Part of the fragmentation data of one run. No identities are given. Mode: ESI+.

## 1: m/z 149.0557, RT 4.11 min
149.0588 [999], 105.0326 [126], 126.0152 [79], 143.0348 [74]
146.0296 [68], 97.9997 [62], 104.9809 [58], 106.0376 [52]
130.0864 [50], 132.0020 [39]

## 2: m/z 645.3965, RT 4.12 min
645.4034 [999], 347.1274 [142], 299.1404 [138], 548.4579 [135]
481.0038 [131], 227.1422 [124], 333.1679 [121], 628.6633 [121]
311.9297 [111], 402.2644 [111], 340.6647 [107], 582.9623 [104]
228.9376 [100], 578.0153 [97], 101.0630 [93], 555.1702 [93]
643.8405 [93], 170.0844 [90]

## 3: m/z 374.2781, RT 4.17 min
355.2643 [999], 356.2635 [611], 374.2725 [449], 119.0850 [250]
145.0999 [196], 247.1688 [189], 337.2414 [179], 143.0847 [176]
167.1066 [169], 187.1463 [165], 147.1165 [159], 183.1225 [149]
227.1797 [142], 239.1318 [138], 335.2430 [138], 171.1159 [128]
237.0922 [125], 83.0872 [122]

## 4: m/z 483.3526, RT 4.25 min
117.0905 [999], 175.1259 [381], 233.1784 [218], 233.1513 [154]
337.1031 [138], 463.0297 [135], 173.1202 [120], 251.1863 [114]
403.3635 [114], 120.0798 [111], 237.0239 [111], 118.1047 [108]
110.9753 [92], 193.1515 [89], 300.9806 [89], 148.0011 [86]
290.1440 [86], 329.8830 [86]

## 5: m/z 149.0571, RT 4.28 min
149.0597 [999], 105.0333 [234], 131.9937 [67], 112.9213 [55]
106.9909 [51], 122.0186 [46], 124.0309 [41]

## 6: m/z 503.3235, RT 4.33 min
503.3213 [999], 327.1103 [128], 164.1037 [108], 176.0745 [105]
447.2296 [105], 181.0007 [101], 421.9177 [101], 479.0967 [101]
374.1295 [98], 207.0523 [95], 300.1783 [95], 387.2984 [95]
163.0334 [91], 206.7555 [91], 180.0732 [88], 431.2096 [88]
436.0336 [88], 483.0344 [88]

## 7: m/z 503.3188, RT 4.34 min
503.3219 [999], 288.3607 [143], 461.9803 [114], 76.0712 [107]
174.1299 [101], 257.0690 [101], 455.2519 [101], 342.8283 [97]
427.9951 [94], 417.0733 [91], 458.1018 [91], 461.9399 [88]
500.2583 [88], 369.1237 [84], 398.1619 [84], 386.1620 [81]
386.2953 [81], 456.1947 [81]

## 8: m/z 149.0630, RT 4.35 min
149.0595 [999], 105.0339 [231], 126.0380 [140], 102.9788 [93]
86.9942 [61], 84.0783 [56], 105.9631 [39], 130.0784 [39]

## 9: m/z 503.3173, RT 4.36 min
503.3185 [999], 463.5145 [144], 352.1112 [137], 346.0727 [130]
483.5899 [130], 458.1833 [127], 434.8922 [117], 399.0707 [113]
501.2457 [113], 476.2075 [110], 482.0350 [110], 357.2256 [106]
221.0962 [103], 445.0341 [103], 303.0091 [100], 324.9165 [100]
101.0975 [96], 407.2109 [93]

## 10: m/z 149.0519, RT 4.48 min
105.0323 [999], 108.0403 [554], 138.0038 [409], 121.0770 [361]
132.1029 [325]

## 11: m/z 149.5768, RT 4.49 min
105.0453 [999], 93.0385 [899], 101.0690 [539], 107.0843 [460]
106.0359 [420]

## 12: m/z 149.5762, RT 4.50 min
117.0348 [999], 106.0087 [968], 105.0330 [874], 106.0377 [874]
126.9979 [843], 95.0492 [749], 121.0242 [749], 146.0273 [687]

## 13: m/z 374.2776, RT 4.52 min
355.2643 [999], 356.2656 [340], 374.2783 [123], 145.1028 [106]
337.2521 [96], 254.2055 [93], 159.1171 [90], 357.2704 [80]
239.1806 [80], 213.1642 [64], 247.1715 [62], 211.1497 [48]
135.1205 [44], 227.1803 [43], 356.2253 [42]

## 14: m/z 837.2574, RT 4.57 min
837.2621 [999], 365.1251 [266], 177.0542 [180], 735.6381 [142]
135.0093 [127], 364.9218 [116], 791.3602 [110], 689.9887 [107]
366.1212 [98], 702.2162 [96], 732.2554 [93], 447.2422 [87]
113.0933 [84], 570.1376 [84], 681.5870 [84], 713.1304 [81]
814.3923 [81], 314.0249 [78]

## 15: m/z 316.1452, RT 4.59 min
149.0602 [999], 180.1012 [279], 150.0631 [149], 303.1763 [122]
240.0551 [121], 181.1038 [117], 224.0580 [56], 151.0655 [54]
120.0828 [51], 105.0123 [50], 178.0538 [44]

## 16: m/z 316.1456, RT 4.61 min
149.0598 [999], 180.1028 [528], 240.0555 [134], 303.1654 [122]
105.0341 [118], 134.1012 [83], 124.0766 [80], 181.1055 [60]
150.0595 [55], 196.0694 [52], 258.0633 [51], 150.0764 [41]
206.0495 [40]

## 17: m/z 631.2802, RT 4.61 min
631.2824 [999], 347.1273 [405], 365.1447 [208], 180.1055 [205]
303.1696 [151], 382.1147 [140], 222.0457 [127], 348.1313 [116]
153.0687 [113], 607.3217 [111], 384.1490 [108], 186.0961 [105]
325.6620 [95], 386.1135 [95], 577.2746 [86], 256.0830 [84]
329.1098 [84], 366.1346 [84]

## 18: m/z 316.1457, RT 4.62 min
149.0597 [999], 180.1029 [187], 303.1756 [130], 258.0646 [82]
166.0817 [63], 196.0687 [58], 240.0554 [50], 311.1225 [42]
124.0733 [41], 257.1613 [41]

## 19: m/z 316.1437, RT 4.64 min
149.0593 [999], 150.0603 [132], 105.0334 [80], 303.1699 [79]
194.0441 [67], 180.1026 [59], 241.0660 [53], 254.1248 [52]
173.0677 [51], 222.0544 [48], 278.2257 [46], 297.1453 [45]
185.0519 [44], 294.1228 [44], 181.1033 [42], 124.0738 [41]
195.0889 [41], 236.0520 [41]

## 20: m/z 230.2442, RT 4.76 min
230.2470 [999], 189.1166 [119], 212.0419 [67], 131.8974 [59]
207.0079 [59], 211.1719 [59], 196.9934 [57], 218.0696 [57]
215.0250 [42]

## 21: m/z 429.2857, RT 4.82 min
429.2852 [999], 355.2615 [190], 413.3083 [187], 387.2329 [86]
105.0367 [79], 295.1606 [79], 319.2325 [79], 373.0131 [79]
168.0438 [76], 239.1672 [76], 161.0025 [74], 345.0609 [72]
246.9400 [69], 277.2321 [69], 185.1286 [67], 333.1970 [67]
389.9216 [67], 390.1142 [67]

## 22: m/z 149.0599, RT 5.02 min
149.0609 [999], 105.0410 [228], 121.0290 [118], 136.0473 [92]
126.9524 [74], 131.9363 [68], 146.9758 [65], 95.0529 [59]

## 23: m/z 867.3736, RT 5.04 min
453.1682 [999], 454.1792 [415], 455.1687 [202], 438.1889 [134]
817.2538 [134], 617.0731 [118], 654.2814 [114], 694.3911 [114]
165.1319 [104], 341.0463 [104], 708.1895 [104], 437.1989 [101]
831.0720 [101], 362.9319 [98], 453.1132 [95], 315.8924 [91]
409.0599 [91], 419.2487 [85]

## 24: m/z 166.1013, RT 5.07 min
124.0859 [999], 84.9588 [727], 162.0101 [313], 125.9916 [197]
149.0652 [167], 95.0488 [146], 102.9714 [141], 84.0374 [131]
140.0721 [111], 144.0093 [91], 143.9908 [86], 149.1338 [81]

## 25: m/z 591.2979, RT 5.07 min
343.1650 [999], 344.1667 [338], 180.1006 [206], 466.2364 [165]
467.2413 [150], 589.3097 [140], 303.1715 [127], 337.1037 [113]
406.2107 [88], 464.2342 [83], 465.2351 [83], 345.1776 [73]
460.9225 [65], 281.1287 [61], 344.2085 [61], 468.2512 [61]
85.0262 [60], 237.0242 [58]

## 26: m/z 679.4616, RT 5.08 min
679.4663 [999], 365.1395 [267], 337.1005 [160], 184.0774 [119]
86.0960 [97], 616.0983 [97], 264.0207 [89], 537.4985 [89]
677.3124 [84], 322.1973 [79], 467.1890 [76], 296.9830 [71]
270.2428 [69], 272.9072 [66], 491.0977 [66], 622.3773 [66]
159.0930 [64], 264.1240 [64]

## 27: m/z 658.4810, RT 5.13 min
117.0916 [999], 175.1342 [605], 233.1719 [147], 292.2216 [109]
209.1116 [107], 99.0805 [104], 349.2493 [90], 354.3075 [90]
189.9591 [88], 407.2622 [83], 404.8711 [78], 405.9747 [78]
330.1289 [76], 501.9384 [76], 570.9233 [76], 117.0479 [71]
133.0851 [69], 326.8523 [66]

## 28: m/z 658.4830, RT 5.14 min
175.1339 [999], 117.0909 [688], 233.1784 [339], 291.2148 [311]
349.2537 [207], 234.1789 [188], 650.4989 [157], 118.0950 [139]
99.0785 [117], 640.2625 [114], 133.0871 [111], 346.1459 [111]
580.1895 [108], 658.4871 [108], 414.0810 [102], 188.9891 [96]
488.3689 [92], 177.1026 [89]

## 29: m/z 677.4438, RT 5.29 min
677.4446 [999], 365.1348 [270], 639.2816 [100], 530.2928 [93]
337.1133 [85], 390.8532 [85], 425.2034 [85], 461.6596 [82]
421.1623 [77], 594.0438 [75], 243.1012 [70], 199.1117 [67]
212.0470 [67], 449.6776 [67], 95.0894 [64], 441.2708 [64]
569.2424 [64], 177.0147 [62]

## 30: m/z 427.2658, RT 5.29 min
285.2433 [999], 286.2432 [220], 408.2446 [191], 427.2659 [132]
254.2440 [65], 365.2099 [62], 216.1827 [48], 183.8324 [46]
229.2134 [45], 366.6880 [44], 409.2528 [41]

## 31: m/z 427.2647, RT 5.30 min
285.2438 [999], 286.2461 [204], 365.2074 [107], 408.2560 [95]
254.2444 [80], 427.2628 [73], 409.2531 [62], 404.2212 [57]
142.0290 [43], 211.2098 [42], 374.6857 [42]

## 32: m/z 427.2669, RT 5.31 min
285.2419 [999], 286.2484 [447], 408.2529 [186], 254.2496 [144]
427.2638 [111], 216.0613 [92], 424.3541 [67], 409.2422 [59]
365.2076 [53], 81.0706 [46], 144.1035 [43], 137.1281 [42]
287.1413 [40], 425.3535 [40]

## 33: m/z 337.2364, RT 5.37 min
337.2340 [999], 206.1156 [108], 235.0863 [97], 135.0075 [76]
335.2186 [74], 251.0164 [72], 260.9212 [72], 153.0832 [64]
232.0956 [61], 157.0362 [57], 262.9658 [57], 333.9702 [57]
245.2392 [55], 301.9595 [55], 335.3854 [55], 313.1901 [53]
251.1278 [51], 263.1384 [49]

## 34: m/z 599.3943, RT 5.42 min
599.3901 [999], 341.3053 [116], 135.1189 [55], 337.1192 [50]
292.8758 [49], 409.3484 [44], 229.1208 [43], 577.0236 [43]
207.0851 [42], 353.1376 [38], 235.7988 [37], 354.2198 [36]
175.1307 [33], 551.6949 [33], 174.1396 [32], 173.0417 [31]
223.1174 [31], 521.3323 [31]

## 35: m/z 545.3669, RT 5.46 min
545.3705 [999], 163.1252 [113], 159.0959 [108], 439.1716 [105]
483.0349 [105], 394.1937 [91], 98.9205 [89], 493.5206 [83]
335.8890 [77], 465.3649 [77], 328.9851 [75], 304.9643 [72]
345.0760 [72], 543.3712 [72], 258.0861 [66], 377.9465 [66]
543.2645 [66], 363.2910 [64]

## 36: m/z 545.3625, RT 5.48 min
545.3688 [999], 162.1129 [110], 308.1375 [104], 285.2405 [99]
477.2851 [96], 326.9640 [93], 543.0739 [87], 319.0067 [82]
485.1672 [82], 319.3013 [79], 346.2329 [79], 529.3785 [79]
163.1195 [76], 503.3307 [76], 224.9224 [68], 228.9006 [68]
257.1862 [68], 453.6895 [68]

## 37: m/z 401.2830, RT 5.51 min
401.2876 [999], 399.3139 [470], 264.2682 [139], 179.0207 [122]
216.9896 [109], 311.2983 [103], 363.2423 [103], 149.0571 [99]
228.9167 [99], 133.9709 [93], 207.8008 [93], 319.0965 [93]
199.1454 [89], 336.9838 [89], 141.0219 [86], 202.1739 [86]
265.0770 [86], 128.0694 [83]

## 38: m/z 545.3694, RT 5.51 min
545.3684 [999], 386.7094 [161], 337.1211 [121], 484.2376 [115]
534.1207 [112], 187.1310 [109], 128.0693 [106], 162.1100 [106]
528.9876 [97], 176.1398 [88], 264.0395 [88], 140.9507 [85]
431.1713 [82], 233.0768 [79], 257.1094 [79], 294.7953 [79]
305.2506 [79], 361.2286 [79]

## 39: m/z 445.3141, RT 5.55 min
445.3123 [999], 132.0119 [101], 377.2975 [98], 419.1918 [95]
203.0505 [91], 369.3183 [91], 177.1160 [88], 173.0209 [85]
205.0382 [85], 400.1299 [85], 387.1956 [82], 148.0646 [78]
289.2239 [75], 272.9464 [72], 276.1329 [69], 397.0764 [69]
403.1841 [69], 218.0373 [65]

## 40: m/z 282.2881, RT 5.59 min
252.2679 [999], 264.2699 [622], 259.9834 [349], 85.0156 [321]
202.0477 [314], 82.0641 [259], 83.0871 [245], 243.2028 [245]
253.2769 [238], 180.0937 [210], 269.0669 [210], 81.0612 [196]
257.9567 [196], 154.9392 [189], 240.9053 [189], 266.2824 [189]
244.1255 [182], 262.9501 [182]

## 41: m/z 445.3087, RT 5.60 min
445.3110 [999], 419.1704 [155], 130.0618 [128], 249.0124 [111]
250.0439 [111], 250.9412 [111], 443.3395 [111], 390.2063 [108]
131.0538 [101], 292.9989 [101], 280.7891 [98], 160.9902 [91]
244.1782 [91], 282.1008 [91], 185.1316 [87], 194.9325 [87]
311.1991 [87], 422.8170 [87]

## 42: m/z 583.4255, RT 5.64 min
583.4249 [999], 329.2011 [918], 311.1901 [834], 347.2136 [580]
330.2042 [191], 293.1790 [151], 312.1964 [146], 348.2163 [104]
294.1807 [37]

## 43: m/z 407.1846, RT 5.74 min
407.1891 [999], 147.0706 [92], 221.7623 [92], 405.2985 [90]
388.2411 [83], 337.0932 [76], 126.9919 [71], 319.1310 [71]
355.9594 [68], 81.0719 [64], 84.0797 [64], 345.1063 [64]
391.9960 [61], 361.3693 [59], 137.0960 [57], 322.1798 [57]
388.0264 [57], 238.2498 [54]

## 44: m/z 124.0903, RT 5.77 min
124.0879 [999], 83.0559 [44]

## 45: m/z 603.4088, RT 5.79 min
603.4102 [999], 341.3145 [193], 561.3620 [106], 583.3237 [93]
254.1471 [68], 387.1276 [65], 332.9834 [58], 191.0937 [57]
421.2609 [53], 564.0264 [53], 419.3065 [50], 561.2687 [50]
491.7155 [48], 222.1294 [47], 567.3312 [47], 234.0503 [45]
282.0589 [45], 189.0925 [42]

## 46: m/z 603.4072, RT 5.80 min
603.4096 [999], 341.3036 [309], 337.1182 [75], 314.2777 [66]
257.2641 [61], 406.8469 [61], 445.0384 [61], 534.2227 [61]
285.2820 [59], 453.0986 [59], 494.2475 [59], 155.0093 [57]
190.0775 [57], 290.8866 [57], 339.0328 [57], 451.8186 [57]
397.1869 [55], 536.3611 [55]

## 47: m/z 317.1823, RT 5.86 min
149.0614 [999], 298.3110 [567], 184.0523 [357], 280.3043 [246]
268.3013 [178], 150.0644 [176], 105.0351 [166], 299.3158 [132]
147.0317 [94], 315.1861 [86], 149.0121 [82], 203.0549 [67]
209.0337 [67], 118.0804 [61], 123.0801 [57], 167.0234 [57]
111.0215 [55], 288.1314 [55]

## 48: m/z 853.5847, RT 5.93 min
853.5867 [999], 849.6432 [59], 850.6402 [56], 849.6125 [47]
357.0281 [38], 454.3123 [37], 758.6324 [36], 222.8683 [35]
371.7302 [35], 851.6472 [35], 135.1048 [30], 231.0699 [30]
691.1812 [30], 758.7434 [30], 459.1805 [29], 668.4059 [29]
555.7766 [28], 137.1300 [27]

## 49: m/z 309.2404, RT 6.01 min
286.7299 [999], 133.0641 [965], 135.1168 [813], 107.0852 [728]
93.0726 [695], 136.9331 [559], 203.0489 [559], 226.0262 [559]
154.0039 [525], 189.1610 [525], 99.8835 [474], 215.1481 [440]
184.0604 [423], 191.1129 [423], 209.0957 [423], 251.2313 [423]
272.0621 [407], 190.9674 [389]

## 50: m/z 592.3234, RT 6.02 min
301.1546 [999], 180.1029 [296], 303.1696 [289], 302.1571 [157]
343.1689 [140], 466.2315 [133], 299.1458 [81], 592.3195 [68]
344.1725 [63], 214.1523 [50]

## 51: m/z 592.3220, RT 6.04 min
301.1552 [999], 180.1019 [332], 303.1715 [317], 343.1660 [200]
466.2301 [108], 299.1397 [98], 302.1558 [90], 273.1576 [74]
592.3228 [54], 199.1216 [52], 344.1659 [50], 124.0769 [45]

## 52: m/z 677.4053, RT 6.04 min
677.4081 [999], 365.1397 [236], 573.3504 [163], 337.1031 [154]
537.5501 [112], 631.3991 [93], 124.0818 [90], 192.1016 [84]
263.2386 [84], 282.2773 [84], 301.3015 [84], 184.0682 [81]
314.2746 [81], 364.1486 [81], 367.1422 [79], 538.4623 [79]
360.2247 [76], 493.7406 [76]

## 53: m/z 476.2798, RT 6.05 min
476.2750 [999], 433.2316 [434], 313.2767 [156], 434.2328 [150]
415.2308 [132], 433.1711 [50], 314.2771 [45], 339.2950 [42]
120.9666 [41], 165.0917 [36], 337.2786 [36], 353.2671 [31]
195.0078 [26], 202.1200 [25], 432.4938 [25], 154.9451 [24]
313.2354 [24], 462.3171 [24]

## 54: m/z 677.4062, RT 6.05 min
677.4138 [999], 365.1385 [377], 437.2069 [137], 538.5187 [132]
184.0649 [100], 675.4647 [95], 120.0849 [92], 492.2347 [92]
109.1012 [87], 282.2776 [84], 175.1075 [82], 577.2939 [82]
475.2803 [79], 674.3522 [74], 303.1623 [71], 313.2755 [69]
324.1317 [69], 536.5456 [69]

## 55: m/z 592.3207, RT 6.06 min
301.1553 [999], 303.1716 [357], 180.1026 [311], 343.1673 [245]
302.1605 [181], 592.3191 [125], 466.2352 [98], 467.2407 [96]
299.1432 [95], 181.1058 [71], 273.1613 [71], 344.1701 [54]
304.1727 [49], 465.2196 [49], 590.3033 [49], 259.1436 [48]
589.3022 [43], 195.0890 [42]

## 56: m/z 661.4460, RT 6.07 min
661.4520 [999], 658.2637 [113], 252.1237 [84], 547.6687 [84]
645.3519 [84], 124.9422 [81], 315.3128 [76], 523.5475 [76]
585.1348 [76], 643.7384 [76], 83.0501 [71], 131.0720 [71]
292.9100 [71], 433.2300 [71], 492.2567 [71], 545.7239 [71]
104.1009 [68], 230.1618 [68]

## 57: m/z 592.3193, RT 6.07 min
301.1535 [999], 180.1032 [366], 303.1700 [363], 343.1666 [263]
302.1621 [237], 466.2321 [164], 273.1582 [146], 344.1727 [87]
299.1392 [79], 300.1467 [62], 120.0826 [59], 406.2171 [57]
589.2962 [55], 592.3251 [46], 467.2170 [44], 181.1104 [40]

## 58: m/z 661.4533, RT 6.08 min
661.4528 [999], 86.1003 [81], 337.1113 [79], 560.1282 [76]
238.1113 [74], 336.1818 [74], 324.3226 [71], 229.0866 [66]
259.1219 [66], 504.5163 [66], 535.7366 [66], 424.1945 [64]
556.0049 [64], 305.2902 [61], 312.2670 [61], 456.0872 [61]
518.3097 [61], 620.4073 [61]

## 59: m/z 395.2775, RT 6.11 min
395.2749 [999], 156.0801 [185], 247.1157 [104], 126.0393 [101]
245.1420 [93], 265.2741 [84], 299.1634 [84], 311.2388 [84]
110.0667 [81], 134.9764 [78], 282.2465 [75], 137.0963 [72]
235.2206 [72], 320.3183 [72], 379.2258 [72], 109.0971 [70]
297.1354 [70], 353.1945 [70]

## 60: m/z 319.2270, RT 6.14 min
98.1071 [999], 99.0831 [936], 200.1268 [936], 164.0722 [874]
173.0987 [843], 237.1173 [843], 253.2004 [843], 197.0275 [812]
140.9964 [749], 216.9537 [749], 191.1742 [687], 300.1215 [687]
139.0676 [656], 297.9772 [656], 203.1244 [624], 151.0683 [593]
214.9756 [593], 317.2029 [593]

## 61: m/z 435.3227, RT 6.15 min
435.3229 [999], 362.3057 [951], 364.3150 [357], 407.3216 [341]
363.3115 [198], 250.1846 [124], 344.3033 [98], 349.3056 [98]
194.9791 [85], 249.1789 [85], 269.0371 [85], 415.0508 [85]
248.2132 [79], 160.9045 [74], 179.0337 [74], 264.1955 [74]
365.3305 [74], 395.2473 [74]

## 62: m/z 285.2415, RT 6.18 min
268.3011 [999], 285.2384 [524], 269.3014 [244], 109.1037 [126]
111.1184 [121], 267.2338 [114], 127.1115 [104], 239.2391 [81]
268.1333 [81], 133.0922 [78], 137.1307 [76], 97.1030 [74]
241.1202 [71], 136.9341 [66], 207.2117 [66], 218.0762 [66]
256.1309 [66], 81.0659 [59]

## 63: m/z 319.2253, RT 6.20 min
319.2252 [999], 205.1596 [56], 317.2213 [34], 136.9300 [33]
129.1006 [32], 146.0204 [31], 153.1262 [31], 246.0790 [30]
239.0250 [29], 257.0574 [29], 213.1169 [27], 297.0334 [27]
121.0649 [25], 262.0734 [25], 269.2778 [25], 303.2318 [25]
182.0453 [24], 239.1227 [24]

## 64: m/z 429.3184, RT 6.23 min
429.3183 [999], 149.0149 [103], 150.0521 [93], 427.3566 [93]
341.6775 [91], 202.0912 [86], 414.3132 [81], 419.0284 [81]
269.0652 [74], 143.0761 [71], 314.2810 [71], 409.2776 [71]
209.1522 [69], 95.0869 [66], 282.7150 [66], 414.1605 [66]
361.0919 [64], 243.1174 [59]

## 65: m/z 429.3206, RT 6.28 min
429.3226 [999], 335.1946 [107], 358.2490 [101], 409.2045 [91]
323.1039 [84], 115.0340 [81], 147.0882 [81], 338.1880 [81]
286.2481 [79], 85.0291 [76], 303.1845 [76], 371.2306 [71]
162.0891 [68], 173.0459 [68], 203.1107 [68], 285.1726 [68]
375.1384 [68], 192.9307 [66]

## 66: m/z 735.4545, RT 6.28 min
735.4561 [999], 438.2968 [473], 184.0804 [196], 689.4626 [149]
436.1552 [143], 133.0879 [137], 303.2155 [120], 339.2163 [93]
400.2313 [91], 732.5436 [88], 140.0651 [85], 731.5999 [85]
352.1753 [82], 719.3950 [79], 126.0534 [76], 130.0851 [76]
337.1139 [76], 375.2295 [76]

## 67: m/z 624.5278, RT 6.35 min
323.2571 [999], 324.2607 [198], 622.0311 [112]

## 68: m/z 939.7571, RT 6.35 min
639.4893 [999], 357.2328 [476], 640.4917 [409], 339.2221 [406]
345.2390 [310], 375.2434 [214], 340.2254 [87], 641.4973 [83]
358.2353 [82], 321.2114 [80], 376.2446 [43]

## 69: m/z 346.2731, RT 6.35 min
346.2732 [999], 179.1448 [9]

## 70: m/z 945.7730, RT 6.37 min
345.2394 [999], 645.5040 [167], 346.2429 [154], 646.5104 [82]
641.4938 [76], 640.4946 [60], 643.4814 [40]

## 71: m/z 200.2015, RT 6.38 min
200.2035 [999], 83.0862 [218], 181.1611 [142], 181.0672 [118]
163.1516 [98], 164.1481 [98], 125.0927 [93], 95.0890 [73]
101.0630 [69], 129.0985 [61], 139.1546 [61], 156.1010 [56]
85.0648 [49], 115.9782 [39]

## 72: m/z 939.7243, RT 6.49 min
343.2238 [999], 641.4752 [286], 344.2271 [190], 642.4796 [116]

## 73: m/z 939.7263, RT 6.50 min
343.2242 [999], 641.4761 [261], 344.2273 [191], 642.4791 [106]

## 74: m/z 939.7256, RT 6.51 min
343.2241 [999], 641.4752 [385], 344.2278 [187], 642.4791 [151]

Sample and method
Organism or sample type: Homo sapiens
Acquired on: impact
Time: day 12
Material: feces
Clinical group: healthy
Extract: ethanol-water (9:1)
Method: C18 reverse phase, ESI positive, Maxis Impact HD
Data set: Malawi Legume Study
